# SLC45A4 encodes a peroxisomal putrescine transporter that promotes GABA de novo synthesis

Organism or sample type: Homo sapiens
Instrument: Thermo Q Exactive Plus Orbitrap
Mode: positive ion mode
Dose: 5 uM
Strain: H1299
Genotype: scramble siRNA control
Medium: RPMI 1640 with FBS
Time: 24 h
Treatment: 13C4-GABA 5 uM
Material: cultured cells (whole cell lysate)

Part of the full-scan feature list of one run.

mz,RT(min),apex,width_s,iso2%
221.014,9.33,3.9e4,6,-
263.984,9.33,5.8e4,38,-
247.003,9.35,1.5e5,42,-
279.920,9.35,6.8e4,29,-
112.095,9.36,4.3e4,83,-
129.102,9.37,2.2e5,265,-
426.987,9.37,8.4e4,34,-
282.932,9.38,4.5e4,38,-
344.984,9.39,2.0e5,34,-
278.955,9.39,6.2e4,39,-
320.896,9.42,5.1e4,33,-
245.113,9.47,1.7e5,6,-
260.001,9.49,9.5e4,15,-
319.879,9.49,3.2e4,11,-
398.895,9.49,3.2e4,8,-
218.974,9.49,1.3e5,12,-
281.933,9.49,1.1e5,15,-
357.919,9.49,3.7e4,14,-
183.965,9.49,3.7e4,11,-
259.951,9.50,1.7e5,13,-
164.920,9.51,2.4e5,14,-
322.909,9.51,1.0e5,12,-
240.906,9.51,6.7e4,12,-
246.923,9.51,5.2e4,14,-
284.870,9.55,1.0e5,14,-
231.097,9.57,6.8e4,7,-
262.888,9.58,1.4e5,14,-
306.851,9.59,4.1e4,15,-
157.049,9.60,3.3e4,236,-
274.959,9.61,6.2e4,15,-
468.020,9.61,4.1e4,11,-
370.052,9.61,1.5e5,12,-
138.055,9.64,5.5e4,9,-
437.345,9.64,3.3e4,82,-
392.033,9.65,7.0e4,9,-
200.128,9.65,5.6e4,693,-
625.114,9.66,1.6e5,6,-
431.384,9.66,1.1e5,91,-
646.035,9.66,6.9e4,6,-
630.070,9.66,2.8e5,8,-
652.052,9.66,1.4e5,8,-
674.033,9.66,5.5e4,7,-
668.016,9.66,5.5e4,7,-
422.035,9.67,5.4e4,8,-
204.086,9.68,1.9e5,7,-
186.076,9.68,4.8e4,8,-
205.081,9.68,6.0e4,7,-
136.078,9.71,5.6e4,4,-
436.341,9.74,9.8e4,119,-
350.217,9.74,4.1e4,41,-
175.119,9.75,4.3e4,15,-
702.062,9.75,4.1e4,8,-
332.561,9.76,4.9e4,8,-
164.056,9.76,3.6e4,23,-
686.097,9.76,2.4e5,7,-
351.535,9.76,4.7e4,7,-
784.064,9.77,6.6e4,8,-
110.071,9.77,5.7e4,45,-
478.323,9.77,5.5e4,8,-
257.099,9.78,3.3e4,175,-
708.079,9.78,9.0e4,7,-
335.073,9.79,8.5e4,7,-
189.073,9.80,3.4e4,62,-
191.066,9.83,1.5e5,8,-
347.024,9.88,6.0e4,11,-
369.006,9.89,3.7e4,13,-
327.079,9.90,2.0e5,7,-
350.155,9.90,8.7e4,7,-
325.042,9.91,1.5e5,12,-
349.061,9.91,7.0e4,6,-
615.154,9.93,4.0e4,7,-
162.907,9.94,9.5e4,69,-
337.040,9.94,4.4e4,12,-
212.043,9.96,2.7e5,8,-
315.058,9.96,1.1e5,11,-
112.051,9.96,4.4e4,15,-
234.025,9.97,5.1e4,8,-
584.088,9.98,2.5e5,9,-
589.043,9.99,1.3e5,10,-
405.009,9.99,1.1e5,10,-
611.025,9.99,7.6e4,10,-
422.035,10.00,1.1e5,10,-
111.055,10.01,6.8e4,129,-
338.341,10.01,5.3e4,135,-
108.056,10.01,4.3e4,95,-
489.114,10.05,3.7e4,8,-
184.889,10.10,5.2e4,41,-
136.078,10.12,4.0e4,43,-
286.942,10.16,6.0e4,38,-
265.955,10.16,5.5e4,41,-
244.932,10.16,3.2e4,24,-
104.993,10.17,2.2e5,93,-
144.927,10.17,7.7e4,70,-
273.253,10.18,4.1e4,85,-
186.995,10.22,1.0e5,79,-
378.959,10.24,3.8e4,40,-
168.946,10.26,1.1e5,40,-
107.967,10.26,5.3e4,57,-
333.152,10.26,3.6e4,223,-
302.973,10.30,1.5e5,41,-
234.917,10.30,4.3e4,38,-
226.987,10.30,3.7e4,43,-
118.065,10.34,3.8e4,395,-
223.074,10.37,6.3e4,34,-
306.092,10.40,3.6e4,8,-
170.057,10.42,1.3e5,18,-
450.018,10.44,1.9e5,20,-
472.000,10.44,5.8e4,14,-
262.897,10.46,6.2e4,41,-
297.907,10.48,3.5e4,17,-
263.087,10.49,7.5e4,10,-
324.058,10.53,7.0e4,13,-
243.983,10.56,4.6e4,101,-
249.071,10.58,7.6e4,11,-
203.150,10.58,6.7e4,19,-
112.051,10.60,5.3e4,21,-
364.064,10.64,5.7e4,14,-
316.910,10.68,3.4e4,74,-
156.042,10.71,1.4e5,20,-
279.005,10.75,1.1e5,76,-
426.990,10.76,5.9e4,18,-
260.010,10.78,3.5e4,71,-
422.035,10.78,1.4e5,18,-
275.934,10.79,1.7e5,60,-
373.175,10.79,4.1e4,131,-
496.808,10.80,4.5e4,56,-
252.180,10.80,3.2e4,401,-
380.857,10.82,6.7e4,52,-
158.922,10.83,7.3e4,97,-
297.916,10.86,2.3e5,69,-
237.978,10.88,1.7e5,97,-
177.957,10.89,6.8e4,70,-
316.960,10.89,1.1e5,57,-
379.917,10.89,3.3e4,60,-
480.841,10.89,3.2e4,29,-
474.826,10.91,7.2e4,47,-
332.884,10.91,4.5e4,43,-
572.803,10.91,3.2e4,43,-
376.848,10.91,1.0e5,68,-
452.844,10.91,9.1e4,44,-
395.893,10.91,6.1e4,54,-
430.861,10.91,5.5e4,39,-
278.880,10.92,4.7e4,67,-
373.911,10.93,1.1e5,46,-
240.924,10.93,2.1e5,67,-
319.898,10.97,3.2e4,78,-
291.129,10.98,6.4e4,11,-
256.889,10.99,5.7e4,63,-
255.989,11.01,3.1e4,67,-
360.883,11.01,8.0e4,57,-
274.900,11.03,3.3e4,63,-
354.866,11.03,1.4e5,54,-
300.891,11.03,8.5e4,69,-
149.128,11.07,5.2e4,131,-
286.248,11.11,3.6e4,182,-
360.032,11.13,3.7e4,7,-
598.067,11.14,1.2e5,8,-
405.008,11.14,4.6e4,11,-
458.000,11.14,3.7e4,9,-
603.022,11.15,5.5e4,9,-
367.134,11.15,1.3e5,7,-
366.040,11.15,9.5e4,10,-
304.066,11.16,5.2e4,8,-
583.977,11.16,3.5e4,8,-
464.018,11.17,1.2e5,9,-
479.981,11.17,4.0e4,8,-
399.144,11.17,1.8e5,20,-
401.050,11.17,4.1e4,8,-
444.379,11.28,1.2e5,166,-
293.195,11.28,3.6e4,401,-
398.830,11.33,3.8e4,70,-
183.974,11.34,4.1e4,91,-
338.892,11.38,1.2e5,88,-
382.865,11.38,9.1e4,68,-
360.874,11.43,7.6e4,92,-
340.883,11.43,3.4e4,36,-
404.025,11.44,5.3e4,19,-
449.336,11.46,5.8e4,211,-
335.180,11.48,4.7e4,154,-
151.168,11.49,5.1e4,23,-
180.109,11.49,4.5e4,117,-
132.140,11.49,3.5e4,21,-
181.167,11.50,4.4e4,33,-
179.155,11.51,1.7e5,39,-
525.029,11.51,3.3e4,21,-
306.870,11.51,3.2e4,22,-
509.006,11.52,8.1e4,21,-
551.967,11.53,5.3e4,19,-
135.140,11.55,3.6e4,29,-
337.898,11.55,3.5e4,23,-
529.985,11.55,1.9e5,18,-
181.164,11.56,1.1e5,37,-
445.382,11.56,3.6e4,135,-
401.206,11.60,1.1e5,160,-
420.278,11.62,8.6e4,157,-
117.114,11.62,3.8e4,118,-
137.065,11.68,4.5e4,58,-
271.107,11.82,4.3e4,18,-
444.031,11.82,4.8e4,28,-
326.013,11.85,1.3e5,36,-
202.143,11.85,4.4e4,19,-
304.031,11.86,1.3e5,33,-
192.123,11.87,2.2e5,29,-
313.088,11.87,1.3e5,30,-
237.093,11.87,6.8e4,34,-
291.097,11.87,4.8e4,33,-
119.118,11.88,8.2e4,37,-
376.195,11.88,4.4e4,20,-
335.070,11.89,1.2e5,33,-
228.037,11.89,8.1e4,36,-
176.122,11.90,2.8e5,26,-
262.050,11.90,4.8e4,19,-
357.052,11.90,4.7e4,33,-
242.126,11.90,4.7e4,20,-
402.000,11.90,3.8e4,37,-
364.044,11.94,4.7e4,34,-
411.056,11.94,3.4e4,35,-
128.174,11.94,7.2e4,33,-
176.116,11.94,7.1e4,25,-
373.100,11.94,4.6e4,32,-
129.113,11.97,6.9e4,39,-
282.041,11.97,5.1e4,32,-
288.058,11.98,4.6e4,32,-
347.995,11.98,4.6e4,35,-
297.114,11.98,4.5e4,35,-
118.086,11.99,3.0e5,215,-
197.100,12.00,4.6e4,36,-
127.143,12.01,1.3e5,41,-
127.098,12.03,1.4e5,41,-
310.040,12.03,3.2e4,39,-
112.087,12.05,8.4e4,59,-
502.001,12.20,1.1e5,32,-
506.957,12.24,4.5e4,28,-
484.975,12.28,4.7e4,28,-
107.967,12.28,3.2e4,78,-
178.122,12.35,3.7e4,222,-
161.116,12.41,3.2e4,42,-
138.128,12.51,1.3e5,37,-
121.102,12.52,5.3e4,36,-
133.097,12.55,1.6e5,42,-
140.138,12.55,6.8e4,34,-
173.078,12.57,4.0e4,109,-
91.114,12.60,4.8e4,35,-
76.103,12.60,4.8e4,37,-
121.124,12.61,1.3e5,37,-
140.141,12.63,5.5e4,35,-
613.158,12.71,3.5e4,12,-
130.086,12.71,6.6e4,796,-
177.145,12.72,3.2e4,18,-
156.166,12.73,4.1e4,15,-
138.136,12.74,8.1e4,19,-
110.142,12.74,6.7e4,23,-
147.112,12.75,1.3e5,31,-
483.991,12.76,7.0e4,18,-
92.131,12.78,1.0e5,24,-
84.081,12.78,4.7e4,41,-
255.980,12.85,3.2e4,45,-
236.944,12.86,4.9e4,123,-
116.986,12.87,3.2e4,46,-
376.922,12.88,6.5e4,46,-
136.121,12.88,3.2e4,26,-
260.044,12.93,4.9e4,39,-
281.942,12.93,4.1e4,186,-
158.996,12.94,7.5e4,46,-
206.027,12.94,5.5e4,69,-
218.934,12.95,1.2e5,232,-
442.878,12.95,3.2e4,137,-
240.915,12.95,5.2e4,285,-
278.955,12.96,6.0e4,63,-
523.997,12.97,5.5e4,36,-
398.904,12.97,5.4e4,51,-
338.967,12.98,1.3e5,45,-
177.007,12.98,4.8e4,45,-
189.159,12.98,4.7e4,20,-
382.939,12.98,7.9e4,226,-
297.990,12.98,5.7e4,42,-
502.973,12.99,3.6e4,41,-
85.042,12.99,3.2e4,38,-
300.937,13.00,2.5e5,329,-
246.181,13.00,4.7e4,9,-
420.970,13.00,9.5e4,43,-
379.993,13.00,3.4e4,55,-
158.165,13.01,1.1e5,289,-
480.908,13.02,3.4e4,48,-
203.223,13.03,1.1e5,47,-
322.918,13.04,1.2e5,236,-
284.959,13.04,3.9e4,283,-
147.162,13.09,3.7e4,50,-
257.932,13.20,6.1e4,10,-
529.985,13.31,3.2e4,51,-
297.906,13.32,3.3e4,27,-
262.897,13.33,1.3e5,22,-
382.855,13.33,3.9e4,62,-
142.938,13.33,2.6e5,18,-
112.051,13.34,7.5e4,101,-
262.888,13.34,3.9e4,16,-
259.951,13.35,3.3e4,38,-
144.102,13.36,3.6e4,112,-
161.128,13.37,1.0e5,13,-
284.879,13.38,5.9e4,19,-
278.880,13.42,3.9e4,70,-
382.865,13.51,7.0e4,49,-
300.891,13.53,7.6e4,72,-
85.042,13.54,3.2e4,18,-
340.883,13.55,5.6e4,93,-
284.888,13.63,1.1e5,120,-
237.196,13.68,3.6e4,399,-
180.904,13.78,7.4e4,318,-
85.042,13.80,3.2e4,6,-
85.042,13.96,3.5e4,10,-
185.128,14.04,5.9e4,24,-
369.249,14.06,6.9e4,27,-
389.214,14.10,3.5e4,150,-
436.341,14.16,7.5e4,114,-
85.042,14.19,3.5e4,42,-
243.157,14.49,4.7e4,15,-
384.207,14.54,3.2e4,156,-
365.135,14.58,3.2e4,130,-
261.109,14.60,1.0e5,349,-
337.104,14.70,3.6e4,137,-
85.042,14.87,3.3e4,11,-
130.159,14.88,1.6e5,142,-
233.078,14.94,3.7e4,221,-
180.109,15.07,3.3e4,71,-
286.942,15.11,8.1e4,109,-
384.976,15.13,3.3e4,90,-
368.945,15.19,4.5e4,84,-
107.967,15.24,5.2e4,115,-
316.920,15.27,3.4e4,49,-
85.042,15.29,3.2e4,20,-
186.912,15.32,1.7e5,319,-
318.900,15.32,4.4e4,41,-
274.910,15.34,4.5e4,42,-
157.083,15.37,3.5e4,235,-
244.932,15.39,3.9e4,73,-
344.900,15.39,4.5e4,146,-
302.973,15.43,1.8e5,120,-
173.078,15.45,3.5e4,75,-
426.987,15.51,1.5e5,80,-
404.922,15.51,6.7e4,149,-
85.042,15.53,3.3e4,4,-
618.323,15.58,3.8e4,4,-
706.224,15.58,3.7e4,9,-
988.110,15.58,3.4e4,4,-
263.984,15.59,5.5e4,126,-
706.081,15.59,3.8e4,4,-
198.989,15.59,1.2e5,129,-
618.073,15.59,6.4e4,4,-
618.197,15.59,5.1e4,4,-
617.822,15.60,5.2e4,8,-
706.367,15.60,3.5e4,8,-
247.003,15.61,1.0e5,126,-
617.947,15.61,5.8e4,11,-
117.114,15.61,3.6e4,72,-
705.937,15.62,3.3e4,6,-
184.045,15.65,9.5e4,22,-
218.033,15.65,1.4e5,23,-
420.970,15.65,9.1e4,28,-
158.996,15.65,7.1e4,21,-
177.007,15.65,5.4e4,24,-
202.056,15.65,3.4e4,27,-
344.984,15.66,2.5e5,91,-
260.044,15.66,5.5e4,16,-
297.990,15.66,3.6e4,21,-
338.967,15.68,1.0e5,24,-
201.026,15.68,7.8e4,21,-
112.112,15.68,7.3e4,41,-
502.973,15.68,4.3e4,26,-
147.162,15.69,4.5e4,18,-
73.077,15.69,3.3e4,101,-
225.072,15.70,5.5e4,24,-
147.168,15.71,2.9e5,23,-
129.139,15.71,1.7e5,23,-
90.092,15.73,1.1e5,623,-
322.909,15.73,4.9e4,43,-
281.933,15.73,3.2e4,18,-
203.223,15.74,1.2e5,20,-
139.050,15.75,9.5e4,149,-
146.081,15.76,5.8e4,347,-
259.951,15.77,3.9e4,19,-
234.169,15.78,7.3e4,145,-
478.323,15.78,6.9e4,14,-
85.042,15.78,3.6e4,14,-
141.066,15.78,3.2e4,374,-
252.144,15.79,5.6e4,151,-
239.665,15.81,1.0e5,16,-
206.138,15.81,8.6e4,158,-
184.073,15.81,1.5e5,8,-
193.129,15.81,1.3e5,9,-
175.119,15.82,1.4e5,94,-
235.117,15.83,3.2e4,143,-
327.141,15.83,3.7e4,37,-
85.042,15.83,3.7e4,3,-
139.135,15.84,5.3e4,49,-
306.870,15.84,5.0e4,54,-
133.097,15.85,4.7e4,140,-
85.042,15.86,3.9e4,2,-
166.107,15.89,4.4e4,165,-
346.889,15.89,3.2e4,42,-
262.906,15.89,2.7e5,38,-
